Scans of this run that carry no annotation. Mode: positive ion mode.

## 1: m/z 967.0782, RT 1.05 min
196.104,8;
235.136,15;
327.165,9;
537.110,9;
729.569,11;
788.517,12;
827.796,9;
903.093,7;
922.017,100;
922.992,11;
923.035,7;
923.125,12;
923.998,21;
925.146,4

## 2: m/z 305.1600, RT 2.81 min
95.048,4;
126.095,4;
127.006,5;
130.052,5;
144.088,6;
158.077,4;
169.958,4;
219.105,4;
222.093,4;
225.057,4;
242.921,5;
261.126,4;
283.148,6;
305.156,100

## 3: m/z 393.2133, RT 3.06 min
136.070,6;
149.057,7;
170.064,6;
208.059,7;
218.928,7;
225.096,7;
236.065,6;
246.920,7;
279.131,12;
285.215,7;
294.964,6;
308.879,7;
358.069,6;
393.210,100

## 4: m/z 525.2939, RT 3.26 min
120.081,10;
233.045,11;
276.031,10;
309.204,10;
318.853,10;
326.910,12;
327.919,13;
347.361,13;
380.377,12;
401.977,11;
423.240,11;
433.492,12;
519.855,12;
525.290,100

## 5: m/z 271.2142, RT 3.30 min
98.105,13;
109.105,13;
110.055,14;
128.107,36;
136.076,16;
152.143,100;
153.128,35;
153.146,39;
157.026,13;
170.152,45;
179.073,14;
194.155,46;
215.071,13;
244.024,15

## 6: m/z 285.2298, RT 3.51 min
97.079,11;
107.085,14;
125.095,9;
128.108,25;
140.142,28;
152.143,100;
153.134,16;
170.152,49;
171.152,17;
195.148,26;
208.170,36;
209.176,15;
212.173,11;
226.182,15

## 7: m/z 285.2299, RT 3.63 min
91.055,11;
97.063,12;
107.083,34;
110.111,18;
111.081,20;
114.093,12;
121.032,12;
124.006,12;
149.125,12;
155.069,13;
166.157,100;
184.167,64;
208.166,54;
209.167,20

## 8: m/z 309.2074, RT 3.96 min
109.071,15;
109.101,100;
110.104,13;
123.013,15;
127.110,15;
133.967,16;
137.100,24;
139.102,11;
169.056,11;
188.909,11;
224.908,13;
224.950,20;
236.938,15;
251.000,14

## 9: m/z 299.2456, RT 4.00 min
97.075,26;
106.064,24;
109.100,27;
121.109,25;
123.116,22;
172.989,23;
178.963,21;
180.173,100;
190.872,30;
193.122,25;
198.187,66;
203.971,27;
240.199,53;
299.248,25

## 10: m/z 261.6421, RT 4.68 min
95.086,73;
107.085,81;
122.127,69;
127.038,76;
134.106,68;
147.118,74;
189.016,65;
213.998,81;
217.101,73;
222.130,87;
223.124,79;
231.148,100;
235.122,78;
259.163,74

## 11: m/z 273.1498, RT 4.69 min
105.072,38;
107.086,76;
113.985,30;
121.103,32;
159.117,32;
204.121,30;
215.182,30;
222.135,42;
226.117,34;
227.136,31;
231.139,31;
235.127,86;
244.129,100;
253.137,71

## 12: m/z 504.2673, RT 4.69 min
101.076,5;
197.129,5;
250.188,6;
281.147,5;
281.184,5;
320.046,6;
391.191,6;
400.208,5;
412.311,8;
421.306,5;
470.263,7;
486.251,14;
490.290,5;
504.265,100

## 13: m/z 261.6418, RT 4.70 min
98.014,81;
105.070,88;
117.073,88;
123.039,87;
147.044,81;
160.986,85;
180.947,78;
190.980,81;
193.089,91;
196.104,85;
212.106,100;
236.947,82;
240.125,94;
243.154,94

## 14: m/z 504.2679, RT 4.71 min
74.028,13;
136.007,16;
149.054,18;
184.071,14;
259.104,14;
267.156,18;
344.182,18;
406.234,13;
427.229,18;
434.243,17;
461.152,15;
461.204,15;
486.254,47;
504.261,100

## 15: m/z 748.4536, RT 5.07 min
148.113,7;
196.132,100;
197.138,21;
221.074,8;
246.946,8;
301.159,7;
353.175,7;
413.264,7;
482.039,7;
512.805,7;
589.371,9;
731.417,21;
732.430,14;
748.452,26

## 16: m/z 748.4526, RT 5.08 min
107.964,7;
196.131,100;
197.133,15;
197.184,6;
220.137,6;
225.126,7;
304.192,7;
384.089,7;
530.692,7;
543.176,7;
590.332,7;
731.425,18;
732.422,8;
748.450,19

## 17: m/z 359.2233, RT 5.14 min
68.040,22;
106.074,22;
109.100,100;
110.115,29;
115.109,29;
121.067,25;
136.923,27;
139.109,23;
143.085,24;
161.093,24;
165.064,24;
216.111,23;
256.905,27;
331.134,24

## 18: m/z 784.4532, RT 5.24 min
107.966,5;
158.964,5;
302.093,5;
359.152,5;
430.230,5;
437.892,6;
526.959,5;
530.153,5;
563.329,7;
578.833,7;
592.337,5;
609.351,6;
626.111,5;
784.448,100

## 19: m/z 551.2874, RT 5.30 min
124.044,16;
196.113,14;
249.156,15;
273.903,17;
279.128,14;
311.171,15;
316.867,18;
318.246,15;
318.872,14;
353.168,16;
366.677,21;
377.136,15;
437.080,16;
551.284,100

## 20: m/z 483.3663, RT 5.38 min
113.042,12;
114.051,13;
130.060,16;
137.098,20;
158.963,12;
197.196,21;
281.260,94;
282.261,30;
301.064,13;
319.087,13;
367.274,12;
451.337,100;
452.338,23;
453.337,18

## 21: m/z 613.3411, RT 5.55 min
136.123,14;
161.074,12;
163.071,12;
198.128,11;
253.060,10;
263.128,10;
324.895,10;
342.173,10;
392.908,10;
405.297,10;
449.238,11;
473.256,14;
511.271,9;
613.334,100

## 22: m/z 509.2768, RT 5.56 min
159.110,9;
161.093,10;
163.114,9;
167.036,12;
203.047,24;
230.914,9;
236.920,9;
309.247,9;
336.801,14;
342.829,9;
360.779,9;
418.920,10;
420.889,9;
509.270,100

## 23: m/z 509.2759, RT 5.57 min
107.968,20;
163.071,17;
192.093,17;
226.907,17;
229.121,17;
257.068,16;
270.894,17;
320.223,17;
333.856,15;
348.213,17;
352.278,17;
470.081,18;
496.753,18;
509.272,100

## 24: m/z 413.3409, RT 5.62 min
97.079,10;
100.116,11;
109.063,9;
114.053,9;
115.088,100;
116.072,32;
116.089,10;
123.119,10;
133.097,17;
141.063,11;
165.126,11;
177.110,14;
178.158,11;
238.117,10

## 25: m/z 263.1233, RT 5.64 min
105.019,19;
109.024,18;
115.026,19;
118.032,19;
131.002,94;
149.009,41;
156.034,19;
158.994,29;
159.111,18;
173.081,19;
182.089,19;
191.198,18;
201.005,23;
261.128,100

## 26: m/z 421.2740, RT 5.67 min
317.181,41;
322.196,35;
325.211,32;
326.197,58;
333.250,42;
342.246,49;
361.263,30;
364.245,53;
373.247,100;
373.750,61;
382.256,36;
382.754,36;
391.268,30;
403.259,43

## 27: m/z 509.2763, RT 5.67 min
121.100,100;
130.089,81;
191.087,90;
227.084,92;
275.093,90;
307.126,99;
308.250,67;
333.097,71;
357.204,74;
365.877,85;
379.040,68;
397.231,74;
407.174,82;
410.228,79

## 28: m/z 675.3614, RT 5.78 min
135.075,8;
408.182,9;
413.264,7;
438.975,9;
444.845,9;
473.245,7;
516.915,7;
529.836,10;
540.314,8;
579.426,12;
598.397,13;
609.087,8;
672.866,7;
675.358,100

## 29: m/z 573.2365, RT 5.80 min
175.029,10;
219.043,11;
259.153,11;
282.196,16;
293.047,10;
304.911,10;
308.981,12;
312.267,10;
330.110,11;
345.013,18;
417.808,10;
417.987,10;
571.206,10;
573.231,100

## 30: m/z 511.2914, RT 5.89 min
119.088,8;
141.059,6;
148.123,6;
149.130,6;
175.144,14;
217.113,8;
242.200,6;
255.107,7;
257.184,7;
259.204,9;
291.843,7;
381.303,6;
383.338,7;
511.290,100

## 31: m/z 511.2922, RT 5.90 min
109.105,16;
121.098,11;
197.071,11;
280.166,11;
290.135,11;
298.187,10;
328.244,13;
349.242,14;
405.258,11;
443.299,11;
471.473,11;
473.350,17;
509.300,13;
511.289,100

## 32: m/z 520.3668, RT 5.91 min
147.108,14;
148.116,16;
184.075,15;
208.043,14;
236.153,17;
300.160,13;
300.905,14;
307.155,16;
320.231,16;
329.168,14;
337.917,15;
349.108,17;
460.185,13;
520.362,100

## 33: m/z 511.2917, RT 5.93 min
104.110,5;
107.969,4;
109.103,4;
147.110,5;
159.114,4;
181.044,4;
185.078,4;
224.107,4;
232.090,5;
277.134,4;
285.183,4;
310.912,4;
425.287,4;
511.290,100

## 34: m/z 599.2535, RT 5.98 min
109.105,20;
121.100,18;
145.094,16;
203.137,15;
235.153,16;
288.185,20;
297.081,19;
312.127,16;
340.302,18;
378.986,16;
399.143,18;
430.879,15;
499.268,17;
599.261,100

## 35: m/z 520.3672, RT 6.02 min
181.132,17;
184.071,45;
236.155,26;
267.124,18;
280.217,16;
281.134,19;
309.139,20;
324.896,18;
331.193,17;
380.308,17;
395.477,17;
416.275,16;
501.334,17;
520.366,100

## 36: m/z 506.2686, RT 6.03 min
145.099,11;
149.026,12;
177.041,12;
184.076,14;
210.109,14;
216.146,12;
267.163,11;
314.071,12;
331.218,10;
353.172,13;
365.222,12;
369.159,12;
387.111,12;
506.264,100

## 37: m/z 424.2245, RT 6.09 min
112.112,8;
119.098,8;
150.084,8;
181.081,8;
205.050,9;
222.066,9;
233.130,9;
236.188,8;
242.916,8;
306.105,10;
365.215,10;
388.247,25;
389.265,10;
424.222,100

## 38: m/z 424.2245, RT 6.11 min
98.948,5;
141.147,6;
152.943,7;
163.147,5;
172.040,5;
204.945,6;
239.174,6;
252.114,6;
252.269,5;
325.071,6;
334.242,7;
388.241,11;
422.251,5;
424.224,100

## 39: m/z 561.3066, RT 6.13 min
95.087,4;
104.105,7;
166.936,4;
213.087,4;
227.951,5;
238.986,5;
251.931,5;
274.882,4;
299.101,5;
315.119,5;
335.261,4;
347.146,4;
476.215,4;
561.303,100

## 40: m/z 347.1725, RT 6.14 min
107.966,31;
156.030,28;
179.985,24;
188.108,24;
219.049,27;
263.121,25;
266.142,30;
273.004,24;
275.146,24;
293.050,48;
311.064,25;
322.064,29;
345.203,100;
347.168,25

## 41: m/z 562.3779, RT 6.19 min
104.107,42;
105.109,14;
132.105,15;
197.124,13;
289.153,17;
292.888,13;
296.261,15;
392.905,16;
400.162,13;
407.267,15;
451.483,13;
484.268,18;
501.291,14;
562.380,100

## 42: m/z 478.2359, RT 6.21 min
168.076,6;
204.066,3;
209.037,3;
210.103,3;
213.108,3;
317.176,3;
329.099,3;
346.228,3;
410.862,3;
424.253,3;
432.384,3;
451.224,4;
458.913,4;
478.235,100

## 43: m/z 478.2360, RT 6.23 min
149.125,6;
161.042,5;
163.153,5;
205.025,6;
213.117,5;
260.199,5;
300.911,5;
314.318,5;
324.896,4;
337.013,6;
363.195,6;
414.269,6;
443.253,5;
478.234,100

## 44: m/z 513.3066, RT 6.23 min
104.110,9;
165.124,11;
177.161,10;
198.967,10;
226.943,10;
378.351,8;
381.279,9;
402.238,9;
421.233,8;
449.163,12;
478.260,9;
488.327,9;
511.145,9;
513.303,100

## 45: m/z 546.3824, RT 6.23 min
104.105,4;
129.987,4;
144.106,4;
159.121,4;
173.070,5;
184.071,10;
192.071,4;
236.151,6;
405.782,4;
409.153,4;
425.291,7;
441.296,4;
544.208,4;
546.381,100

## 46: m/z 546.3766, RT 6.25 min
104.107,21;
107.969,14;
131.081,11;
146.981,23;
164.008,12;
184.074,70;
185.078,12;
279.195,12;
352.974,12;
363.280,11;
435.232,11;
441.294,39;
529.352,15;
546.383,100

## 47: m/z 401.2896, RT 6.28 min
109.103,16;
119.087,15;
129.067,19;
176.079,15;
176.116,17;
177.041,19;
201.173,15;
212.150,15;
246.093,16;
254.281,16;
291.207,15;
315.137,15;
363.153,15;
401.286,100

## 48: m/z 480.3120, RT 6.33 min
97.100,9;
104.107,100;
121.063,8;
124.997,21;
126.002,9;
158.103,8;
184.072,50;
299.263,9;
307.890,8;
339.289,11;
351.131,8;
390.336,9;
393.296,11;
405.159,15

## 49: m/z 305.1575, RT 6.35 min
91.056,14;
104.105,10;
105.075,9;
142.040,11;
144.010,10;
182.092,14;
184.073,14;
224.915,9;
233.192,10;
240.101,10;
253.073,9;
263.135,9;
303.197,9;
305.157,100

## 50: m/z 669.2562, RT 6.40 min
194.942,24;
226.952,25;
262.151,22;
309.159,25;
329.243,19;
344.818,22;
345.025,21;
347.219,20;
368.169,23;
421.147,20;
455.984,24;
601.263,100;
602.263,29;
603.258,34

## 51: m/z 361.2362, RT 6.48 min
135.085,17;
165.114,15;
177.093,19;
183.080,14;
187.068,12;
191.080,15;
192.041,15;
249.110,14;
268.904,13;
276.943,13;
302.247,12;
331.202,16;
343.218,14;
361.237,100

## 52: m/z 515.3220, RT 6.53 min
158.963,22;
227.180,16;
243.947,14;
259.112,13;
284.163,17;
292.193,18;
316.199,15;
316.871,19;
336.897,15;
347.233,13;
371.147,13;
391.274,18;
513.299,16;
515.319,100

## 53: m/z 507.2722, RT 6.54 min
123.040,21;
195.003,100;
196.000,34;
236.927,21;
248.102,25;
313.272,28;
314.241,19;
314.280,19;
314.340,19;
375.921,20;
401.162,20;
421.900,19;
505.429,30;
507.275,41

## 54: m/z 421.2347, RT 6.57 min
93.068,17;
121.105,18;
138.020,16;
146.981,67;
149.128,16;
193.049,20;
221.053,69;
222.057,18;
224.906,18;
265.115,23;
311.225,19;
321.146,100;
351.212,18;
421.237,75

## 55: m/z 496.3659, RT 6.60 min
123.115,13;
184.074,19;
242.916,12;
373.113,10;
393.292,11;
394.319,11;
409.293,100;
410.295,29;
411.290,12;
437.290,14;
455.278,12;
461.325,11;
480.365,12;
496.360,19

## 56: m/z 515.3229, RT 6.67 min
123.110,15;
198.966,16;
245.064,15;
252.137,16;
304.182,14;
324.895,14;
341.301,17;
379.183,17;
385.910,14;
444.812,15;
488.810,17;
513.243,14;
513.357,16;
515.317,100

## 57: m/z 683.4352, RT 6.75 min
254.957,12;
313.162,13;
354.303,11;
354.948,12;
360.878,11;
388.872,11;
412.893,11;
441.122,11;
481.835,12;
528.871,15;
532.383,11;
571.151,11;
648.397,12;
683.433,100

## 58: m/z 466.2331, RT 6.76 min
174.091,38;
175.074,16;
230.087,16;
251.178,16;
301.139,16;
309.129,17;
370.237,29;
383.159,16;
396.233,16;
397.213,17;
413.804,18;
434.339,20;
464.226,50;
466.234,100

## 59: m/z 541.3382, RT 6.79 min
101.026,9;
132.058,10;
184.069,9;
205.123,22;
206.122,10;
226.948,11;
257.152,10;
271.108,9;
292.364,9;
333.134,11;
339.149,10;
341.303,17;
523.344,12;
541.337,100

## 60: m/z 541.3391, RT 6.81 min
95.010,10;
187.109,9;
205.121,15;
209.127,9;
267.122,11;
329.173,9;
337.900,9;
364.898,11;
371.179,11;
376.980,10;
454.182,9;
472.093,9;
480.319,10;
541.339,100

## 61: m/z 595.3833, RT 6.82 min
155.110,13;
206.949,13;
302.150,14;
319.229,14;
324.883,13;
331.180,13;
348.875,14;
354.957,14;
457.100,16;
459.196,14;
483.293,14;
500.842,15;
565.247,13;
595.383,100

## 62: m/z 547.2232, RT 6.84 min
104.106,11;
146.976,12;
158.958,11;
205.120,12;
245.118,18;
317.181,13;
319.228,18;
341.206,21;
359.184,25;
378.879,14;
407.060,12;
481.344,13;
529.491,14;
547.218,100

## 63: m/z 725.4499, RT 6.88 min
191.145,10;
195.105,11;
291.189,8;
296.923,8;
311.199,8;
379.237,10;
385.327,9;
397.224,10;
409.305,9;
462.337,9;
578.263,8;
598.340,9;
708.466,9;
725.444,100

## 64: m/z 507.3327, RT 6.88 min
120.962,16;
123.115,13;
197.042,12;
248.926,13;
348.181,13;
351.237,16;
357.204,13;
371.295,14;
422.819,14;
424.818,14;
438.859,14;
463.279,12;
505.250,16;
507.329,100

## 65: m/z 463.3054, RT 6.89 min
213.070,9;
217.083,7;
235.091,8;
280.083,7;
316.884,8;
337.159,8;
349.229,8;
351.244,7;
370.230,8;
378.854,7;
395.184,7;
412.015,7;
449.217,9;
463.302,100

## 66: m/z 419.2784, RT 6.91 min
142.062,19;
165.049,12;
171.060,15;
183.055,12;
189.049,12;
190.933,12;
219.123,10;
223.071,11;
234.134,12;
253.162,13;
267.088,16;
293.136,13;
335.196,10;
419.277,100

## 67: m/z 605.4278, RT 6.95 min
113.128,11;
220.090,18;
225.105,12;
236.932,12;
269.128,11;
287.192,12;
307.230,11;
330.908,13;
338.245,13;
341.271,18;
375.101,14;
403.271,11;
462.872,12;
605.420,100

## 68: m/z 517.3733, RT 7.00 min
198.975,4;
207.093,3;
220.928,3;
236.149,5;
237.119,3;
262.925,4;
349.189,4;
410.845,3;
459.215,4;
474.285,4;
475.187,4;
497.411,4;
515.399,4;
517.370,100

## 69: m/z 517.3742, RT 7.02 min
120.962,13;
158.959,11;
177.002,14;
201.125,11;
226.951,13;
268.052,10;
310.164,14;
336.889,10;
385.187,11;
403.268,12;
442.904,12;
515.089,12;
515.406,18;
517.368,100

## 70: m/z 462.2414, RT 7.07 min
166.001,4;
200.953,5;
235.947,5;
247.197,4;
259.118,4;
261.205,5;
262.922,4;
341.177,4;
355.263,5;
359.061,6;
363.184,4;
411.858,4;
421.025,4;
462.238,100

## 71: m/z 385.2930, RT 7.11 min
98.099,17;
123.117,12;
178.020,14;
210.071,11;
243.164,11;
257.139,11;
277.087,10;
298.871,16;
302.131,13;
315.073,13;
324.322,24;
345.221,15;
370.334,13;
385.292,100

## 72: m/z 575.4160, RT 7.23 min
107.966,14;
139.144,16;
193.087,16;
203.106,14;
279.168,14;
279.192,16;
282.209,16;
288.914,13;
318.244,22;
319.249,16;
384.215,15;
476.798,16;
497.237,20;
575.412,100

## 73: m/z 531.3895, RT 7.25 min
107.973,11;
175.035,9;
175.143,9;
181.079,8;
200.956,9;
246.956,10;
262.920,9;
334.861,8;
359.161,9;
473.211,8;
474.255,10;
515.383,8;
520.773,8;
531.390,100

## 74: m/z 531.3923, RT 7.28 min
107.970,69;
175.957,99;
205.116,76;
236.150,68;
250.868,92;
262.915,86;
266.975,100;
329.215,90;
395.101,77;
425.841,75;
444.280,85;
465.352,86;
472.822,83;
473.302,89

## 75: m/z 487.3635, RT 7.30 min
147.118,8;
151.074,6;
162.916,7;
209.063,10;
232.931,6;
333.185,8;
345.259,10;
360.867,8;
367.196,30;
385.188,7;
409.262,7;
465.296,7;
469.336,6;
487.361,100

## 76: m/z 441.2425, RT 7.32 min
91.052,85;
121.105,97;
205.082,91;
230.042,82;
232.927,100;
251.127,77;
260.122,86;
281.181,86;
284.182,86;
334.883,78;
345.225,95;
376.283,85;
397.276,80;
439.356,77

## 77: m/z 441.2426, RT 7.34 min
129.989,78;
155.077,66;
168.935,68;
173.080,78;
173.125,61;
178.048,80;
216.910,64;
287.091,82;
309.176,64;
345.216,65;
375.244,59;
413.758,82;
422.106,77;
439.331,100

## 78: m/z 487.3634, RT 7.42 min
129.982,12;
139.118,11;
193.037,11;
200.949,19;
244.055,12;
267.163,15;
285.183,14;
297.184,14;
308.886,13;
310.845,12;
350.905,14;
392.881,11;
445.320,12;
487.360,100

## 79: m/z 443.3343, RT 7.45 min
167.065,13;
168.932,14;
188.914,17;
205.150,14;
207.059,12;
222.952,14;
236.923,18;
261.130,14;
266.889,13;
289.138,13;
293.149,12;
369.197,14;
441.017,12;
443.332,100

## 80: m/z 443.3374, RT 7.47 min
107.085,13;
111.116,8;
158.957,10;
168.930,12;
180.963,12;
214.916,9;
215.106,9;
267.179,17;
341.206,11;
342.232,11;
384.226,10;
390.324,9;
403.196,9;
443.333,100

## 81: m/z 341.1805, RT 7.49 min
91.055,19;
110.976,21;
119.089,18;
137.025,19;
143.977,22;
167.035,19;
183.036,30;
184.039,33;
193.054,28;
197.054,22;
223.062,19;
273.146,19;
275.196,19;
341.176,100

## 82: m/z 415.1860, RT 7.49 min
135.117,12;
150.127,22;
163.069,15;
199.034,15;
217.113,14;
240.101,15;
309.208,11;
326.203,12;
329.229,16;
347.196,100;
347.258,16;
348.194,22;
349.200,13;
369.255,11

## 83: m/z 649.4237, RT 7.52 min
157.019,16;
161.105,17;
162.135,14;
200.945,13;
226.949,16;
290.844,15;
315.113,16;
332.240,13;
336.298,13;
337.272,52;
338.277,23;
347.196,100;
534.341,15;
613.379,13

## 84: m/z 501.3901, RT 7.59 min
150.096,8;
158.961,10;
181.091,9;
226.948,10;
273.178,100;
274.180,31;
305.165,9;
335.199,9;
348.177,9;
392.146,12;
393.239,9;
393.290,9;
468.420,10;
499.320,9

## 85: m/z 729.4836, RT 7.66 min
129.990,27;
185.067,19;
227.955,18;
328.129,19;
333.272,19;
347.199,19;
373.224,18;
423.217,19;
429.295,20;
434.900,18;
442.349,18;
459.920,27;
695.424,19;
729.489,100

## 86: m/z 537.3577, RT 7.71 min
107.966,14;
158.957,12;
175.145,13;
200.953,12;
206.950,18;
221.993,15;
231.132,15;
262.918,13;
331.135,12;
457.353,12;
480.346,15;
486.161,15;
532.470,12;
537.353,100

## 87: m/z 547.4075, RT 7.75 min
90.979,8;
249.184,7;
293.178,50;
294.180,9;
295.185,12;
311.186,100;
312.197,16;
328.214,8;
329.198,36;
330.201,9;
357.136,11;
411.171,8;
545.404,39;
547.402,14

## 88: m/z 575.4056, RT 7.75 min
119.087,7;
175.031,8;
223.082,8;
247.096,7;
261.184,7;
278.202,7;
281.146,9;
289.151,7;
296.217,9;
299.194,100;
300.198,14;
301.200,7;
313.228,14;
487.305,8

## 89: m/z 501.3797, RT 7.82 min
150.133,12;
158.963,10;
200.953,12;
226.954,18;
235.125,12;
295.142,9;
321.928,9;
355.112,10;
367.194,13;
385.272,10;
407.218,11;
443.159,11;
463.309,10;
501.377,100

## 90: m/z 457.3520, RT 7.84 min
105.068,10;
126.955,6;
262.886,7;
274.924,8;
294.896,7;
309.166,10;
317.153,6;
365.306,11;
373.219,7;
409.147,10;
414.073,11;
417.263,9;
455.320,7;
457.348,100

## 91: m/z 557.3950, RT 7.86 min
161.133,4;
167.083,4;
277.130,4;
279.108,4;
285.277,4;
287.199,4;
327.930,4;
355.227,5;
475.252,5;
501.413,4;
525.368,19;
527.383,10;
536.228,6;
557.391,100

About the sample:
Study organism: Scleractinia
Instrument: maXis
Preparation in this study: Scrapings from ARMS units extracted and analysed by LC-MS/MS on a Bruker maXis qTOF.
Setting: coral reef with pH gradient, Papua New Guinea
Method: maXis qTOF LC-MS
Material: ARMS unit scrapings
Data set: Papua New Guinea pH gradient ARMS
Keywords: marine, coral, ARMS
